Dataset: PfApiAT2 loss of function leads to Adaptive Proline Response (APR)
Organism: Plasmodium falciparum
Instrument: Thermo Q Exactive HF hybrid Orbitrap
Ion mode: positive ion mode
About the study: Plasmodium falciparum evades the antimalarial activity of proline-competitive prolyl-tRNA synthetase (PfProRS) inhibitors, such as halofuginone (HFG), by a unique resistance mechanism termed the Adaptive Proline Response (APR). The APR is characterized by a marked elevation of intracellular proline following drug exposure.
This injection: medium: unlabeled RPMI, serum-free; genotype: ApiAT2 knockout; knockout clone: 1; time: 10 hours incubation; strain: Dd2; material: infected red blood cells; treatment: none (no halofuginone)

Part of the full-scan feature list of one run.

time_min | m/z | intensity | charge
6.31 | 124.087 | 2.7e6 | -
6.31 | 75.100 | 4.5e5 | -
6.31 | 102.128 | 1.9e6 | 1
6.32 | 83.060 | 1.5e6 | -
6.33 | 108.081 | 7.9e5 | -
6.33 | 124.087 | 2.9e6 | -
6.33 | 482.324 | 7.1e5 | 1
6.34 | 187.218 | 2.9e5 | -
6.34 | 190.159 | 3.9e5 | -
6.34 | 681.493 | 3.0e5 | -
6.35 | 338.341 | 7.0e5 | -
6.35 | 104.107 | 5.5e5 | -
6.35 | 409.408 | 2.9e5 | -
6.35 | 83.060 | 1.4e6 | 1
6.36 | 524.298 | 2.7e5 | -
6.37 | 108.081 | 9.3e5 | -
6.37 | 252.195 | 4.5e5 | 1
6.37 | 214.079 | 2.9e5 | -
6.38 | 108.081 | 9.1e5 | -
6.39 | 102.128 | 2.2e6 | -
6.39 | 187.218 | 3.1e5 | -
6.39 | 263.087 | 3.1e5 | -
6.39 | 134.045 | 2.8e5 | -
6.41 | 454.292 | 8.5e5 | 1
6.42 | 101.071 | 1.3e6 | -
6.42 | 118.086 | 3.3e5 | -
6.43 | 476.306 | 5.3e5 | 1
6.43 | 247.166 | 3.3e5 | 1
6.43 | 165.113 | 1.3e6 | -
6.43 | 146.154 | 8.1e5 | -
6.43 | 248.200 | 4.4e5 | 1
6.43 | 282.206 | 3.5e5 | 1
6.43 | 104.107 | 3.2e5 | -
6.45 | 187.218 | 3.1e5 | -
6.46 | 116.107 | 3.5e5 | -
6.47 | 83.060 | 1.6e6 | -
6.47 | 181.026 | 1.1e6 | -
6.47 | 183.024 | 4.8e5 | -
6.47 | 101.071 | 1.8e6 | -
6.47 | 310.035 | 2.8e5 | -
6.48 | 369.084 | 5.9e5 | -
6.48 | 125.107 | 5.3e5 | 1
6.48 | 187.218 | 3.0e5 | -
6.48 | 102.128 | 2.3e6 | -
6.48 | 118.065 | 8.5e5 | -
6.50 | 171.149 | 8.9e5 | 1
6.50 | 146.165 | 6.2e5 | -
6.50 | 87.055 | 3.1e5 | -
6.50 | 101.071 | 2.0e6 | 1
6.50 | 156.138 | 5.4e5 | 1
6.50 | 125.090 | 4.0e5 | -
6.51 | 158.154 | 5.2e5 | -
6.51 | 453.343 | 4.8e5 | 1
6.51 | 475.325 | 3.7e5 | 1
6.51 | 116.107 | 3.6e5 | -
6.52 | 186.213 | 6.0e5 | -
6.52 | 407.412 | 4.0e5 | 1
6.53 | 104.107 | 6.5e5 | -
6.53 | 172.956 | 3.4e5 | -
6.53 | 187.218 | 2.9e5 | -
6.54 | 186.215 | 4.7e5 | -
6.54 | 214.085 | 4.1e5 | -
6.54 | 214.079 | 2.8e5 | -
6.54 | 164.092 | 5.3e5 | -
6.54 | 780.632 | 2.9e5 | 1
6.55 | 794.604 | 2.9e6 | 1
6.55 | 792.588 | 1.8e6 | 1
6.55 | 147.076 | 1.0e6 | -
6.55 | 790.573 | 7.2e5 | 1
6.55 | 214.081 | 3.1e5 | -
6.56 | 92.732 | 9.3e5 | -
6.56 | 780.588 | 4.2e5 | 1
6.56 | 92.730 | 3.6e5 | -
6.57 | 90.176 | 6.5e5 | -
6.57 | 93.067 | 5.2e5 | -
6.57 | 90.175 | 3.0e5 | -
6.57 | 92.508 | 2.8e5 | -
6.58 | 90.065 | 1.9e6 | -
6.58 | 92.732 | 9.7e5 | -
6.58 | 90.064 | 7.5e5 | -
6.58 | 92.844 | 5.1e5 | -
6.58 | 92.956 | 1.5e6 | -
6.58 | 89.953 | 9.9e5 | -
6.58 | 89.951 | 3.9e5 | -
6.58 | 89.841 | 2.0e6 | -
6.58 | 90.177 | 1.0e6 | -
6.58 | 93.068 | 7.8e5 | -
6.58 | 92.954 | 6.0e5 | -
6.58 | 93.066 | 3.1e5 | -
6.59 | 92.730 | 3.6e5 | -
6.59 | 114.066 | 3.1e5 | -
6.59 | 89.617 | 8.7e5 | -
6.60 | 753.559 | 3.4e5 | -
6.60 | 764.557 | 3.7e5 | -
6.60 | 159.030 | 3.2e5 | -
6.60 | 778.572 | 2.8e5 | 1
6.61 | 89.618 | 9.1e5 | -
6.61 | 797.623 | 4.8e5 | 1
6.61 | 89.729 | 4.3e5 | -
6.61 | 86.949 | 4.0e5 | -
6.61 | 86.950 | 1.1e6 | -
6.61 | 90.289 | 4.9e5 | -
6.61 | 89.616 | 3.5e5 | -
6.62 | 796.582 | 2.7e6 | 1
6.62 | 89.953 | 1.3e6 | -
6.62 | 752.556 | 6.7e5 | -
6.62 | 772.618 | 6.2e5 | 1
6.62 | 89.842 | 2.6e6 | -
6.62 | 796.619 | 1.1e6 | -
6.62 | 770.603 | 8.9e5 | 1
6.62 | 792.552 | 2.9e5 | -
6.63 | 86.951 | 2.0e6 | -
6.63 | 188.070 | 1.9e6 | 1
6.63 | 794.567 | 1.8e6 | 1
6.63 | 205.097 | 1.7e6 | 1
6.63 | 89.840 | 1.2e6 | -
6.63 | 87.062 | 9.0e5 | -
6.63 | 90.289 | 6.0e5 | -
6.63 | 87.175 | 5.1e5 | -
6.63 | 87.398 | 4.1e5 | -
6.63 | 87.061 | 3.5e5 | -
6.63 | 738.540 | 3.2e5 | -
6.63 | 90.401 | 2.7e5 | -
6.63 | 768.587 | 1.2e6 | -
6.63 | 86.727 | 7.6e5 | -
6.63 | 86.725 | 3.2e5 | -
6.64 | 87.509 | 7.7e5 | -
6.64 | 758.603 | 6.6e5 | 1
6.64 | 87.509 | 2.8e5 | -
6.64 | 140.143 | 4.8e5 | -
6.65 | 86.838 | 3.3e5 | -
6.65 | 742.573 | 1.8e6 | 1
6.65 | 798.598 | 1.4e6 | 1
6.65 | 769.591 | 6.1e5 | -
6.65 | 778.537 | 4.4e5 | 1
6.65 | 766.536 | 2.7e5 | -
6.66 | 87.397 | 1.4e6 | -
6.66 | 768.551 | 5.2e5 | 1
6.66 | 450.357 | 3.1e5 | -
6.66 | 87.621 | 1.5e6 | -
6.66 | 84.507 | 3.0e5 | -
6.66 | 740.557 | 2.7e5 | 1
6.67 | 87.510 | 1.9e6 | -
6.67 | 87.175 | 1.7e6 | -
6.67 | 87.286 | 7.4e5 | -
6.67 | 84.619 | 7.3e5 | -
6.67 | 87.846 | 5.2e5 | -
6.67 | 87.173 | 4.6e5 | -
6.68 | 86.065 | 3.4e5 | -
6.68 | 197.152 | 2.9e5 | -
6.68 | 87.734 | 2.3e6 | -
6.69 | 426.357 | 1.9e6 | 1
6.69 | 730.573 | 1.6e6 | -
6.69 | 87.733 | 7.1e5 | -
6.69 | 792.625 | 3.5e5 | -
6.69 | 74.096 | 9.0e5 | -
6.69 | 789.693 | 3.0e5 | -
6.70 | 731.576 | 7.7e5 | -
6.70 | 728.557 | 3.3e5 | 1
6.70 | 752.520 | 3.1e5 | 1
6.71 | 84.619 | 3.7e6 | -
6.71 | 84.283 | 1.4e6 | -
6.71 | 84.618 | 1.4e6 | -
6.71 | 86.065 | 6.0e5 | -
6.71 | 84.283 | 4.3e5 | -
6.71 | 716.556 | 4.6e5 | 1
6.71 | 84.506 | 3.4e6 | -
6.71 | 84.396 | 7.2e5 | -
6.72 | 84.731 | 1.4e6 | -
6.72 | 770.567 | 1.0e6 | 1
6.72 | 777.610 | 3.4e5 | -
6.74 | 168.906 | 3.2e5 | -
6.74 | 84.060 | 3.8e5 | -
6.74 | 169.017 | 2.8e5 | -
6.75 | 84.284 | 3.3e6 | -
6.75 | 190.144 | 7.8e5 | -
6.75 | 190.395 | 3.6e5 | -
6.75 | 761.678 | 3.4e5 | -
6.76 | 81.392 | 3.9e5 | -
6.76 | 81.393 | 1.3e6 | -
6.77 | 744.552 | 3.3e6 | -
6.77 | 764.597 | 1.1e6 | -
6.77 | 82.951 | 8.0e5 | -
6.77 | 84.060 | 4.9e5 | -
6.77 | 83.062 | 3.6e5 | -
6.77 | 74.096 | 1.1e6 | -
6.78 | 184.073 | 2.4e6 | -
6.78 | 745.556 | 1.4e6 | -
6.79 | 81.393 | 2.8e6 | -
6.79 | 81.616 | 1.4e6 | -
6.79 | 81.505 | 1.1e6 | -
6.79 | 743.540 | 4.2e5 | -
6.79 | 81.729 | 2.3e6 | -
6.79 | 754.534 | 1.1e6 | 1
6.79 | 718.572 | 4.7e5 | 1
6.79 | 81.840 | 4.5e5 | -
6.79 | 81.170 | 3.8e5 | -
6.79 | 183.640 | 3.2e5 | -
6.79 | 400.341 | 3.0e6 | 1
6.79 | 81.616 | 2.5e6 | -
